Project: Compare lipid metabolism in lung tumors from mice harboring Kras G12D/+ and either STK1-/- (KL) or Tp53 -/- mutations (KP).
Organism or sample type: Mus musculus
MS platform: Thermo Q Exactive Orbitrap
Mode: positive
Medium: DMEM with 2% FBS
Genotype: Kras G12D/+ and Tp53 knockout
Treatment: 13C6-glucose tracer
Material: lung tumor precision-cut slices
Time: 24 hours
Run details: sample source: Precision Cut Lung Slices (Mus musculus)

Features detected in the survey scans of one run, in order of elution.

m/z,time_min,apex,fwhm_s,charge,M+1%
887.685,12.53,1.5e6,14,-,-
1555.192,12.53,1.2e6,5,-,-
1535.207,12.53,1.1e6,10,1,88
747.681,12.53,8.9e5,6,-,-
717.563,12.53,8.7e5,13,-,-
1565.225,12.53,7.9e5,4,1,98
734.638,12.54,2.3e6,5,-,-
771.637,12.54,1.3e6,7,-,-
1493.166,12.54,9.7e5,6,1,98
818.590,12.54,7.0e5,19,-,-
730.624,12.55,3.1e6,5,-,-
732.631,12.55,3.0e6,6,-,-
764.560,12.55,2.5e6,9,1,43
1454.149,12.55,1.9e6,10,-,-
1462.159,12.55,1.7e6,6,1,67
778.628,12.55,1.5e6,5,-,-
764.676,12.55,1.3e6,13,1,72
971.722,12.55,8.3e5,5,-,-
800.590,12.55,8.2e5,6,-,-
807.573,12.55,7.1e5,10,-,-
758.606,12.56,1.8e6,6,1,50
826.677,12.56,7.6e5,6,-,-
822.628,12.56,7.1e5,5,-,-
778.576,12.57,3.2e6,9,-,-
808.739,12.57,2.6e6,15,1,59
1497.109,12.57,1.3e6,5,1,44
1491.149,12.57,1.3e6,9,1,60
851.710,12.57,1.0e6,13,-,-
871.625,12.57,8.4e5,4,-,-
549.488,12.57,6.7e5,10,-,-
730.541,12.58,4.5e6,4,1,42
684.203,12.58,4.5e6,5,1,65
820.620,12.58,4.3e6,18,-,-
863.685,12.58,2.6e6,6,1,66
1422.126,12.58,2.5e6,4,1,84
1481.169,12.58,2.1e6,10,1,67
832.697,12.58,1.4e6,5,1,39
1446.086,12.58,1.4e6,5,1,90
894.754,12.58,1.1e6,21,-,-
1512.138,12.58,9.6e5,8,1,109
1436.104,12.58,8.7e5,5,1,78
1428.077,12.58,7.5e5,7,-,-
828.642,12.58,6.8e5,5,-,-
849.764,12.58,2.7e6,29,-,-
1464.174,12.58,2.6e6,6,1,77
1470.089,12.58,2.5e6,5,1,85
1420.112,12.58,1.6e6,5,1,97
1426.064,12.58,1.0e6,5,-,-
970.719,12.58,1.0e6,6,-,-
1439.120,12.58,9.8e5,6,1,61
575.504,12.58,8.2e5,21,-,-
878.817,12.58,7.1e5,6,-,-
1476.135,12.58,6.8e5,3,-,-
821.588,12.58,6.4e5,3,-,-
561.524,12.59,4.5e6,5,1,42
910.823,12.59,2.9e6,21,-,-
779.578,12.59,1.4e6,4,-,-
1446.130,12.59,1.4e6,5,1,82
980.858,12.59,7.3e5,4,-,-
891.821,12.59,6.3e5,6,-,-
575.541,12.60,3.5e6,5,1,40
694.598,12.60,1.8e6,5,-,-
552.635,12.60,1.4e6,9,-,-
615.499,12.60,1.2e6,8,-,-
554.551,12.60,7.1e5,3,-,-
632.525,12.61,5.7e6,7,1,44
1454.096,12.61,3.4e6,5,1,98
748.641,12.61,9.6e5,5,-,-
832.657,12.61,9.5e5,5,-,-
1490.190,12.61,9.0e5,5,1,89
797.653,12.62,4.6e6,6,1,50
756.572,12.62,4.5e6,5,1,56
635.535,12.62,4.3e6,6,1,43
1448.142,12.62,1.8e6,6,1,87
618.509,12.62,1.1e6,5,-,-
1498.158,12.62,1.1e6,8,-,-
808.622,12.62,9.4e5,5,-,-
773.700,12.62,8.6e5,24,-,-
663.551,12.62,7.8e5,5,-,-
1427.068,12.62,7.1e5,6,-,-
1429.082,12.62,7.0e5,5,-,-
1497.150,12.62,6.3e5,3,-,-
540.504,12.63,5.1e6,5,1,33
756.635,12.63,3.8e6,7,1,49
1407.095,12.63,2.7e6,6,1,45
806.569,12.63,2.1e6,6,-,-
1472.101,12.63,1.8e6,8,1,79
695.602,12.63,8.4e5,5,-,-
884.762,12.63,7.9e5,15,-,-
612.538,12.64,2.6e6,7,-,-
1478.095,12.64,1.5e6,6,-,-
597.488,12.64,7.2e5,7,-,-
927.733,12.64,6.9e5,4,-,-
807.572,12.65,1.3e6,7,-,-
1493.208,12.65,1.2e6,4,-,-
1450.153,12.65,1.0e6,4,1,64
591.499,12.65,1.0e6,6,-,-
1108.772,12.65,1.0e6,6,-,-
1475.120,12.65,7.5e5,15,-,-
707.569,12.66,6.7e6,6,1,32
611.535,12.66,6.5e6,6,-,-
773.580,12.66,5.4e6,6,1,33
862.632,12.66,4.2e6,12,1,57
1342.928,12.66,4.2e6,4,1,122
685.436,12.66,2.6e6,5,1,39
563.540,12.66,2.5e6,5,1,33
607.391,12.66,1.7e6,4,1,30
848.616,12.66,1.6e6,5,1,56
821.646,12.66,9.8e5,5,-,-
820.643,12.66,9.7e5,5,-,-
722.502,12.66,9.5e5,6,-,-
1499.166,12.66,9.3e5,12,-,-
1325.901,12.66,7.4e5,4,1,83
827.666,12.66,7.2e5,5,-,-
828.669,12.66,7.1e5,3,-,-
573.488,12.67,3.9e6,6,1,49
865.642,12.67,3.2e6,9,1,49
576.498,12.67,2.8e6,6,1,39
883.758,12.67,2.5e6,15,-,-
1479.099,12.67,1.6e6,6,1,130
711.557,12.67,1.2e6,6,-,-
846.637,12.67,9.8e5,7,-,-
723.509,12.67,9.7e5,3,-,-
835.669,12.67,9.3e5,8,-,-
1552.112,12.67,9.0e5,5,1,82
629.551,12.67,8.6e5,8,-,-
594.508,12.67,7.4e5,8,-,-
1546.119,12.67,7.3e5,4,1,101
901.805,12.67,6.9e5,14,-,-
779.568,12.68,6.1e6,4,1,42
758.588,12.68,3.9e6,5,1,75
772.696,12.68,1.6e6,21,-,-
1583.218,12.68,1.0e6,11,-,-
781.619,12.68,9.4e5,4,-,-
788.544,12.68,9.3e5,16,-,-
824.657,12.68,7.7e5,6,-,-
1501.177,12.68,7.1e5,6,-,-
730.564,12.69,3.1e6,4,-,-
1511.210,12.69,1.3e6,8,1,100
624.236,12.69,9.1e5,4,-,-
1228.999,12.69,8.2e5,4,1,76
665.514,12.70,2.7e6,6,1,49
798.541,12.70,2.1e6,6,-,-
1561.224,12.70,1.2e6,8,-,-
882.755,12.71,3.6e6,17,-,-
647.503,12.71,1.4e6,6,1,49
1575.212,12.72,1.7e6,5,-,-
1134.788,12.72,1.3e6,6,1,78
1538.152,12.72,1.2e6,8,1,77
1577.220,12.72,1.2e6,5,-,-
823.636,12.72,1.0e6,2,-,-
1574.210,12.72,8.7e5,4,-,-
690.506,12.72,7.1e5,4,-,-
775.645,12.72,5.9e6,6,-,-
784.583,12.72,5.7e6,8,-,-
824.616,12.72,5.3e6,7,1,45
777.651,12.72,5.0e6,7,-,-
723.564,12.72,4.5e6,6,1,38
771.630,12.72,4.0e6,6,1,59
783.573,12.72,2.8e6,16,-,-
779.657,12.72,2.7e6,6,1,50
1556.199,12.72,1.7e6,5,-,-
827.626,12.72,1.4e6,14,1,56
1528.112,12.72,1.4e6,7,1,119
789.690,12.72,1.2e6,6,-,-
1562.227,12.72,1.1e6,6,-,-
687.496,12.72,1.0e6,6,-,-
934.823,12.72,1.0e6,18,-,-
937.754,12.72,8.8e5,7,-,-
1482.180,12.72,8.0e5,6,-,-
1524.195,12.73,4.0e6,4,1,94
1559.214,12.73,1.8e6,11,-,-
668.524,12.73,1.6e6,6,1,45
1541.169,12.73,1.4e6,10,-,-
870.622,12.73,1.2e6,18,1,52
1522.118,12.73,8.7e5,16,1,89
1535.216,12.73,7.9e5,7,-,-
823.669,12.73,7.7e5,8,-,-
1493.165,12.73,6.4e5,8,-,-
800.616,12.74,6.4e6,12,1,56
1527.205,12.74,5.5e6,5,1,91
774.642,12.74,4.7e6,6,-,-
787.590,12.74,1.6e6,4,-,-
793.703,12.74,1.6e6,6,-,-
783.671,12.74,1.4e6,6,1,75
791.698,12.74,1.0e6,5,1,49
787.684,12.74,9.7e5,6,-,-
801.560,12.74,8.7e5,7,-,-
1497.163,12.74,7.8e5,5,-,-
1504.111,12.75,6.0e6,4,1,88
1514.153,12.75,4.6e6,5,1,92
770.627,12.75,4.1e6,6,-,-
802.575,12.75,1.7e6,5,-,-
1530.124,12.75,1.7e6,7,1,96
1557.203,12.75,1.4e6,7,-,-
816.589,12.75,1.3e6,7,-,-
936.750,12.75,1.1e6,9,-,-
690.543,12.75,8.6e5,15,-,-
1500.173,12.75,7.8e5,10,-,-
805.634,12.75,7.7e5,14,-,-
1548.180,12.75,6.7e5,4,-,-
776.648,12.76,3.7e6,6,-,-
820.586,12.76,2.4e6,5,1,55
1481.114,12.76,1.7e6,9,1,80
774.541,12.77,6.4e6,7,1,49
781.584,12.77,5.7e6,6,1,38
800.557,12.77,1.9e6,5,-,-
889.700,12.77,1.9e6,6,-,-
663.495,12.77,8.2e5,4,-,-
716.596,12.77,6.6e5,7,-,-
644.524,12.78,3.5e6,6,1,44
561.519,12.78,3.1e6,5,1,34
538.522,12.78,1.6e6,5,1,42
623.504,12.78,1.5e6,6,1,58
626.513,12.78,1.4e6,6,-,-
544.543,12.78,1.3e6,5,-,-
532.502,12.78,1.2e6,5,-,-
542.536,12.78,1.1e6,5,1,41
550.563,12.78,1.1e6,5,-,-
847.663,12.78,1.1e6,9,-,-
547.552,12.78,9.9e5,4,-,-
535.512,12.78,9.8e5,4,-,-
540.529,12.78,9.4e5,5,-,-
569.546,12.78,8.3e5,6,-,-
558.509,12.79,4.2e6,5,1,33
641.514,12.79,4.0e6,5,1,43
844.652,12.79,3.0e6,12,1,60
666.506,12.79,1.1e6,3,-,-
533.506,12.79,9.1e5,4,-,-
573.560,12.79,8.5e5,5,-,-
598.604,12.79,8.2e5,5,-,-
571.553,12.79,7.6e5,5,-,-
536.516,12.79,1.8e6,5,1,43
534.509,12.79,1.7e6,5,-,-
1540.165,12.79,1.3e6,10,-,-
548.556,12.79,1.3e6,5,-,-
807.635,12.79,9.6e5,9,1,52
1534.215,12.79,8.0e5,5,-,-
817.702,12.79,7.3e5,7,-,-
530.496,12.79,6.8e5,5,-,-
825.647,12.80,2.1e6,5,-,-
1020.802,12.80,1.7e6,13,1,90
546.549,12.80,1.4e6,5,-,-
851.676,12.80,8.0e5,7,-,-
531.499,12.80,6.3e5,4,-,-
1498.120,12.81,2.6e6,5,1,79
696.614,12.81,1.5e6,5,1,43
931.842,12.81,7.2e5,23,-,-
639.496,12.81,6.9e5,4,-,-
596.525,12.81,6.4e5,4,-,-
617.514,12.82,4.1e6,6,1,47
613.555,12.82,1.6e6,7,-,-
520.473,12.82,1.5e6,4,1,44
790.669,12.82,1.5e6,5,-,-
1584.231,12.82,1.4e6,8,1,110
1508.134,12.82,1.4e6,9,1,88
1574.266,12.82,1.0e6,10,-,-
694.650,12.82,9.6e5,14,-,-
697.365,12.83,4.7e6,4,1,31
1553.220,12.83,2.5e6,7,1,84
606.554,12.83,2.5e6,8,-,-
1542.185,12.83,2.3e6,5,1,111
1550.211,12.83,2.0e6,5,1,110
799.653,12.83,2.0e6,6,-,-
826.650,12.83,8.4e5,8,1,65
1474.120,12.83,8.2e5,4,-,-
893.778,12.83,7.4e5,4,-,-
1492.131,12.84,5.3e6,5,1,97
1500.135,12.84,4.8e6,5,1,95
599.503,12.84,3.8e6,6,1,39
734.606,12.84,3.2e6,7,1,48
801.660,12.84,2.9e6,6,1,75
775.630,12.84,2.8e6,7,1,47
620.524,12.84,2.5e6,5,1,35
602.513,12.84,1.8e6,6,1,58
805.676,12.84,1.6e6,10,1,47
1583.252,12.84,1.4e6,5,-,-
1524.136,12.84,9.4e5,6,1,96
1563.235,12.84,8.1e5,5,-,-
1484.140,12.84,8.0e5,3,-,-
1579.236,12.85,5.4e6,5,1,100
1534.178,12.85,3.0e6,6,1,105
636.547,12.85,2.3e6,6,-,-
1546.198,12.85,1.5e6,3,-,-
771.562,12.85,1.1e6,6,-,-
712.570,12.85,8.4e5,8,-,-
1523.181,12.85,6.3e5,7,-,-
605.550,12.86,5.9e6,7,-,-
798.650,12.86,2.4e6,5,-,-
800.656,12.86,2.2e6,5,-,-
797.646,12.86,2.1e6,5,-,-
614.559,12.86,1.0e6,6,-,-
608.560,12.86,8.2e5,7,-,-
607.557,12.86,7.0e5,7,-,-
758.649,12.86,6.3e5,3,-,-
1576.226,12.86,6.0e6,5,1,101
592.566,12.86,2.1e6,7,1,47
574.556,12.86,2.1e6,6,1,38
1566.240,12.86,1.5e6,6,1,65
1626.241,12.86,1.1e6,6,1,112
1585.197,12.86,7.1e5,6,-,-
1582.248,12.87,2.2e6,5,-,-
808.666,12.87,2.2e6,7,1,55
758.607,12.87,2.0e6,7,1,53
628.603,12.87,6.9e5,6,-,-
826.572,12.87,6.3e5,5,-,-
1522.181,12.87,6.3e5,7,-,-
1629.253,12.88,1.3e6,5,1,62
1542.145,12.88,1.1e6,6,1,70
1573.263,12.88,1.1e6,9,-,-
1587.203,12.88,8.6e5,5,-,-
769.622,12.89,6.4e6,8,-,-
1565.237,12.89,1.5e6,7,-,-
818.566,12.89,1.1e6,6,1,70
1649.296,12.89,9.9e5,5,-,-
1575.268,12.89,7.1e5,5,-,-
1599.279,12.90,6.1e6,5,1,99
716.559,12.90,6.1e6,7,1,37
1622.331,12.90,4.4e6,5,1,100
1557.231,12.90,3.5e6,5,1,95
709.560,12.90,1.2e6,8,-,-
1584.193,12.90,8.9e5,4,-,-
655.566,12.90,7.6e5,4,-,-
711.567,12.91,1.9e6,9,-,-
1607.246,12.91,1.3e6,4,1,87
782.597,12.91,1.0e6,5,-,-
724.564,12.91,6.3e5,4,-,-
946.719,12.92,1.8e6,6,1,49
1650.297,12.92,1.4e6,4,1,45
827.722,12.92,9.0e5,6,-,-
1563.219,12.92,8.3e5,3,1,99
708.556,12.93,2.5e6,10,-,-
821.701,12.93,1.6e6,8,1,47
825.715,12.93,1.2e6,6,-,-
860.614,12.93,9.2e5,7,-,-
808.622,12.93,6.8e5,7,-,-
889.700,12.93,2.1e6,8,1,68
783.602,12.93,1.6e6,6,1,53
849.624,12.93,1.1e6,5,1,80
570.508,12.94,7.4e5,8,-,-
848.629,12.94,6.5e5,12,-,-
820.584,12.94,6.4e5,7,-,-
1339.883,12.95,2.8e6,9,1,82
640.603,12.96,1.8e6,17,-,-
592.490,12.96,8.0e5,7,-,-
834.713,12.97,5.3e6,6,1,54
972.736,12.97,4.8e6,5,1,69
757.708,12.97,4.2e6,10,1,52
760.621,12.97,2.0e6,7,1,49
567.498,12.97,2.0e6,6,1,38
805.595,12.97,8.0e5,7,-,-
828.692,12.98,4.1e6,5,1,40
666.640,12.98,1.6e6,5,1,42
512.198,12.98,8.7e5,3,-,-
953.827,12.98,8.2e5,23,-,-
612.593,12.98,8.1e5,7,-,-
917.054,12.98,7.4e5,7,-,-
790.575,12.98,7.3e5,4,-,-
696.614,12.99,4.5e6,5,1,57
618.582,12.99,4.2e6,5,1,48
600.571,12.99,3.6e6,6,1,41
589.480,12.99,1.9e6,6,1,45
975.741,12.99,1.7e6,12,-,-
862.632,12.99,1.6e6,7,1,64
826.632,12.99,1.0e6,9,-,-
589.541,12.99,7.1e5,8,-,-
678.603,12.99,1.8e6,5,1,51
671.584,12.99,8.3e5,5,-,-
669.577,12.99,7.6e5,5,-,-
573.488,12.99,6.4e5,7,-,-
974.798,12.99,6.3e5,9,-,-
641.514,13.00,5.1e6,5,1,49
623.504,13.00,2.5e6,5,1,51
520.473,13.00,1.3e6,5,1,40
952.832,13.00,6.6e5,11,-,-
925.726,13.01,5.1e6,12,1,74
644.524,13.01,4.4e6,5,1,43
663.496,13.01,3.8e6,5,1,37
775.595,13.01,3.4e6,8,1,53
666.506,13.01,3.0e6,4,1,45
626.513,13.01,2.3e6,5,1,41
616.530,13.01,1.7e6,5,1,42
673.591,13.01,1.2e6,17,-,-
891.684,13.01,9.6e5,12,-,-
641.606,13.01,9.2e5,14,-,-
962.792,13.01,9.0e5,9,1,64
785.580,13.01,8.9e5,31,-,-
991.715,13.01,8.3e5,11,-,-
810.637,13.01,7.8e5,6,-,-
590.514,13.01,7.7e5,5,-,-
718.595,13.01,7.5e5,4,-,-
853.677,13.01,7.4e5,7,-,-
827.676,13.01,7.2e5,6,-,-
917.674,13.01,6.9e5,6,-,-
836.614,13.02,2.6e6,9,-,-
867.718,13.02,2.3e6,21,1,49
872.638,13.02,2.2e6,26,1,58
875.710,13.02,1.9e6,13,1,66
941.699,13.02,1.7e6,13,1,56
580.567,13.02,1.5e6,4,1,36
